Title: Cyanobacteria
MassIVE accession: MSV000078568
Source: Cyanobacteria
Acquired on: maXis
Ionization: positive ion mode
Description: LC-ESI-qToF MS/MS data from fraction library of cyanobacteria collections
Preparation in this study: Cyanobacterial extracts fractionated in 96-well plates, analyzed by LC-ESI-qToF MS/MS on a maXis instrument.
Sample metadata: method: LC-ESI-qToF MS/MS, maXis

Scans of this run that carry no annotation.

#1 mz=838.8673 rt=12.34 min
158.9641=11.2 226.9521=100.0 268.9619=8.3 294.9490=10.6 338.2729=8.3 362.9279=28.1 430.9147=22.5 498.9049=36.2 566.8893=48.6 634.8800=14.0 702.8646=38.2 770.6262=12.6 770.8491=17.0 802.5667=8.9

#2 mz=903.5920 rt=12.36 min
226.9532=58.7 362.9295=49.2 430.9170=26.5 503.2447=39.9 537.2494=47.2 538.2546=100.0 539.2596=36.4 565.2432=76.8 581.2732=29.9 607.2529=28.1 624.2568=26.1 625.2671=82.4 626.2636=33.8 885.5507=23.9

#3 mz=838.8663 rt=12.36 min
158.9650=24.4 226.9529=100.0 294.9386=9.1 362.9262=20.5 362.9627=8.7 430.9124=15.3 498.9030=11.6 566.8854=28.6 585.4409=7.6 702.8660=23.1 703.8757=7.8 770.8518=9.9 771.4667=10.1 835.7830=7.6

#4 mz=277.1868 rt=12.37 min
140.9556=69.1 143.1019=94.1 149.0230=57.4 189.1660=55.9 196.9633=85.3 201.1410=57.4 221.1075=54.4 236.0436=53.0 254.0750=82.4 259.9868=51.5 265.0620=57.4 275.1037=39.7 275.1640=100.0 275.2406=61.8

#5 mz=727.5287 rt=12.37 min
657.3824=4.5 685.4331=100.0 685.5590=4.5 686.4395=62.0 687.4409=9.8 724.6550=5.4 725.5779=4.2 725.6414=4.2

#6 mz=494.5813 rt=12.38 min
127.8998=13.8 158.9606=30.5 226.9518=100.0 242.2812=18.6 256.9472=13.4 268.3050=17.1 270.3135=17.8 288.7976=15.6 323.1271=19.0 362.9288=75.1 368.8162=13.4 410.3147=14.9 451.9751=16.4 492.5478=62.8

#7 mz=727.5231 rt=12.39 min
226.9490=8.4 358.8183=4.0 362.9211=5.0 395.3295=4.0 430.9229=4.5 568.3693=4.4 594.9278=4.5 660.5898=4.1 685.4338=100.0 685.5424=6.3 686.4351=59.8 687.4437=12.4 703.4453=4.5 724.6384=12.6

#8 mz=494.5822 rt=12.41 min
158.9649=19.2 161.9662=6.8 226.9514=100.0 226.9902=7.6 242.2537=6.8 242.2823=12.3 270.3179=10.2 294.9482=11.1 362.9313=13.0 430.9165=7.5 437.2847=7.2 492.4384=8.1 492.5486=44.8 492.6681=12.9

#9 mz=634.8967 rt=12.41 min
118.1219=8.5 158.9631=45.4 226.9524=100.0 282.3109=12.1 294.9336=10.0 362.9239=51.6 363.9292=9.4 410.3713=9.1 430.9129=55.0 431.9216=13.2 498.9044=12.7 566.8802=10.0 631.4628=8.7 632.4983=9.4

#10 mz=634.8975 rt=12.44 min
128.1481=7.6 158.9643=66.1 226.9524=100.0 362.9270=33.0 430.9148=66.4 431.9206=8.6 432.9265=13.1 498.9020=8.1 566.8899=7.1 569.3329=7.9 586.4327=8.0 606.4999=7.2 631.4849=10.8 632.4671=8.1

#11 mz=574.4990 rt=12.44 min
226.9521=64.2 256.2630=61.7 265.1699=55.6 276.9975=56.8 303.9127=64.2 447.9131=61.7 459.2366=53.1 492.9617=70.4 498.9264=54.3 535.3931=55.6 540.3407=61.7 571.3173=100.0 572.5390=76.6 572.5945=63.0

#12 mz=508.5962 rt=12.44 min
183.2227=90.8 226.9532=100.0 254.2826=64.5 305.1525=68.4 311.3647=60.5 371.1654=90.8 372.1618=55.3 381.3395=56.6 442.3072=55.3 444.8555=64.5 481.0299=55.3 484.3571=61.8 490.5345=60.5 498.0072=68.4

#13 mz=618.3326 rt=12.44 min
315.0574=100.0 316.0611=23.7 317.0565=52.8 333.0692=75.0 335.0648=22.3 336.0747=27.1 521.2257=67.7 522.2287=28.5 523.2281=45.7 524.2319=18.8 577.2896=51.6 578.2927=22.3 579.2912=21.3 580.2883=18.4

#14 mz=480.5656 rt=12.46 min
142.9381=73.6 226.9437=92.4 228.2611=90.6 243.9332=88.7 270.1902=71.7 274.1299=100.0 282.3124=69.8 312.3239=73.6 367.1304=77.4 440.1499=86.8 441.2944=66.0 477.4907=56.6 478.2770=88.7 478.5320=77.4

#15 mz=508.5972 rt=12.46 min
226.9497=100.0 226.9850=57.9 252.8772=60.0 254.2852=48.4 256.3033=46.3 267.1241=54.7 371.1615=67.3 379.2476=46.3 438.8275=40.0 464.5189=49.5 467.3362=47.3 492.5125=53.7 505.2050=45.2 506.5244=40.0

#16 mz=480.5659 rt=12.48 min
146.9797=64.9 195.1104=64.9 226.9525=60.8 254.1385=79.7 254.2848=74.3 256.3014=64.9 270.3269=59.5 303.0969=60.8 406.2900=66.2 414.8911=78.4 436.0262=64.9 442.3015=86.5 477.7777=67.5 478.5303=100.0

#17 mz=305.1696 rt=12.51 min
134.0256=5.1 157.0881=6.9 158.9643=5.9 174.1338=5.2 223.1050=7.2 227.1089=5.8 235.1299=5.0 236.9189=7.3 237.0003=4.8 246.1587=5.4 266.1671=4.7 266.8006=7.9 303.1597=16.6 305.1696=100.0
